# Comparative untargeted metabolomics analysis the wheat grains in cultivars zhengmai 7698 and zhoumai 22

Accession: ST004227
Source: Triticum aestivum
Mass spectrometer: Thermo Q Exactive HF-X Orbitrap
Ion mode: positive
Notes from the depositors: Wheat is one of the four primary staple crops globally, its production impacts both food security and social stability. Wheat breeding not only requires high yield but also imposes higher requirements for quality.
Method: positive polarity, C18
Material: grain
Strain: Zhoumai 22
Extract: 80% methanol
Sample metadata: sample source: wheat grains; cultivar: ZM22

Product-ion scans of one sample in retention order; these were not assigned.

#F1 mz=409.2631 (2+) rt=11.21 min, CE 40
mz,intensity
67.055,13
81.070,15
90.977,43
95.086,12
158.964,9
226.952,12
272.944,18
319.195,100
320.198,18
337.205,68
338.209,12
351.221,9
409.257,76
499.327,18

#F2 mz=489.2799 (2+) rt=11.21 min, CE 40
mz,intensity
81.070,11
85.029,9
90.977,11
95.086,9
170.997,9
213.835,11
317.179,44
319.195,24
337.205,15
349.159,39
349.661,11
350.167,18
418.994,9
489.280,100

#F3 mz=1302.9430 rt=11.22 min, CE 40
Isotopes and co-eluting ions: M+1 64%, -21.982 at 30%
mz,intensity
300.840,9
300.897,14
300.960,57
301.014,14
301.079,9
323.896,9
497.314,10
639.494,43
640.497,40
685.435,83
686.438,100
714.168,14
904.000,11
1302.958,11

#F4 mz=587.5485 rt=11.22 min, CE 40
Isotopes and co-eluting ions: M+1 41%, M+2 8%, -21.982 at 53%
mz,intensity
300.963,2
587.548,100

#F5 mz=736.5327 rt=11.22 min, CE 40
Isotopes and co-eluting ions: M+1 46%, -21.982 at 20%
mz,intensity
60.081,2
86.097,9
87.100,2
98.984,1
125.000,7
184.073,41
185.043,1
185.077,11
186.078,4
236.148,1
300.960,1
320.256,2
482.308,4
736.531,100

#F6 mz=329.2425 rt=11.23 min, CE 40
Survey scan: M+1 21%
mz,intensity
67.055,1
81.070,1
297.046,1
300.941,1
300.985,1
319.194,1
329.243,100

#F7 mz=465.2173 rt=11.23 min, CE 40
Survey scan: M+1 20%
mz,intensity
90.977,37
158.964,4
329.243,100
330.246,7
397.230,17

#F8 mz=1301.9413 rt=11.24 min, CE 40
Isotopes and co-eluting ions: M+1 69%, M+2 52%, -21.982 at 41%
mz,intensity
148.860,5
202.067,5
300.913,7
300.969,29
313.062,5
639.495,48
640.496,7
685.435,100
686.431,10
713.808,5
714.025,5
1301.951,5

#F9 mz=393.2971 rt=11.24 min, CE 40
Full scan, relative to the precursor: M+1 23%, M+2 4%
mz,intensity
81.070,1
95.086,1
281.172,1
300.948,1
300.988,1
393.297,100

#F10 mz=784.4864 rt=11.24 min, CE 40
mz,intensity
60.081,4
71.074,2
86.097,22
98.984,2
124.938,9
125.000,18
184.073,100
185.077,3
461.204,19

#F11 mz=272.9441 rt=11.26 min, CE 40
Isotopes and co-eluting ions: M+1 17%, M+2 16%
mz,intensity
90.977,100
204.957,21

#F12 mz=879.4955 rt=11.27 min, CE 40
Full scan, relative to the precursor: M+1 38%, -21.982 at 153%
mz,intensity
124.938,6
142.948,3
268.980,5
286.990,100
305.001,4
437.203,2
461.204,5
879.496,39

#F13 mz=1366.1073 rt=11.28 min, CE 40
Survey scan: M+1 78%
mz,intensity
106.943,5
300.921,11
300.980,26
301.042,6
521.305,13
587.546,15
592.971,6
628.915,5
715.187,6
715.465,7
801.548,100
802.556,7
1246.696,6
1309.824,5

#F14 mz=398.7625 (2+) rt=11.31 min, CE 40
mz,intensity
56.965,14
71.074,8
86.097,42
125.000,15
163.016,16
184.073,7
313.204,8
319.194,100
320.198,18
337.205,74
338.208,14
351.220,9
478.329,78
479.332,20

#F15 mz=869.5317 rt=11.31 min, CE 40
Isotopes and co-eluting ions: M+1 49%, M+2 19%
mz,intensity
86.097,16
139.160,14
196.879,14
300.969,100
327.399,12
359.767,15
710.197,33
801.545,39

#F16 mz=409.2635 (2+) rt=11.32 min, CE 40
mz,intensity
67.055,7
81.071,10
90.977,100
95.086,9
158.964,20
204.957,14
214.124,17
226.951,27
272.944,41
319.194,62
320.198,10
337.205,41
409.261,46
499.328,12

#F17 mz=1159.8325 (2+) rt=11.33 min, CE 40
mz,intensity
221.617,9
221.638,10
300.920,10
300.975,21
597.484,19
712.135,7
721.477,27
780.550,100
781.557,38
782.554,8
1159.815,9
1538.102,21
1539.115,16
1540.107,8

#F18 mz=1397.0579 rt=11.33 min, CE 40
mz,intensity
146.982,30
234.242,8
300.958,30
721.472,26
780.548,100
781.551,12
1098.502,10
1120.808,9

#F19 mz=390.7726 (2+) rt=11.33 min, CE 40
mz,intensity
71.074,8
86.097,38
125.000,14
149.023,7
163.015,16
300.964,8
303.217,36
304.220,8
321.227,100
322.230,25
335.242,10
339.238,15
478.329,83
479.331,18

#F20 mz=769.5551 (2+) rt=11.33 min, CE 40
mz,intensity
125.000,33
163.015,24
182.991,7
184.073,88
185.077,10
214.199,9
214.226,13
478.329,36
502.329,100
503.333,18
575.502,6
780.536,13
1036.777,22
1037.782,12

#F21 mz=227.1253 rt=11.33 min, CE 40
mz,intensity
90.977,100
158.964,19
227.124,4

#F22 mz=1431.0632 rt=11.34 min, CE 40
mz,intensity
146.982,24
184.074,6
300.923,9
300.984,14
491.119,3
597.485,7
652.759,3
716.250,6
716.478,4
721.476,21
780.395,6
780.551,100
781.558,15
1122.787,4

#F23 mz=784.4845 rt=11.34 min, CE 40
mz,intensity
60.082,4
86.097,23
124.938,20
125.000,17
142.948,4
146.982,2
184.073,100
185.077,3
461.204,47
462.208,3
784.474,25

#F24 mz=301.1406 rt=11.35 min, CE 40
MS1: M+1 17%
mz,intensity
245.078,2
301.140,100

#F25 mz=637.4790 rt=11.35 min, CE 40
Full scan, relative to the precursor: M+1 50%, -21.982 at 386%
mz,intensity
300.935,2
300.979,7
426.286,1
506.881,1
637.481,100

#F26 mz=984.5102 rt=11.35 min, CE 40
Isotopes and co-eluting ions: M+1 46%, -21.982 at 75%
mz,intensity
86.097,12
146.982,36
150.121,12
300.972,62
380.186,12
711.145,24
780.554,100

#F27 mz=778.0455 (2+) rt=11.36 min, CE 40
mz,intensity
125.000,31
136.931,16
146.982,36
163.015,20
184.073,100
214.532,26
319.194,15
455.186,13
473.197,34
478.329,30
502.329,35
595.470,20
719.462,41
778.041,42

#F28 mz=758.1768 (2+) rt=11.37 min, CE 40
mz,intensity
125.000,13
184.073,100

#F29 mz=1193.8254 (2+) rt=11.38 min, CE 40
mz,intensity
300.952,57
301.001,11
318.155,7
575.499,10
597.482,23
709.767,10
712.288,15
721.472,21
780.551,100
781.551,46
1458.456,8
1538.100,28
1539.104,24
1540.113,9

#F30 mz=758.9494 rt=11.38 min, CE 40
mz,intensity
60.082,4
86.097,21
125.000,17
184.073,100
185.077,3
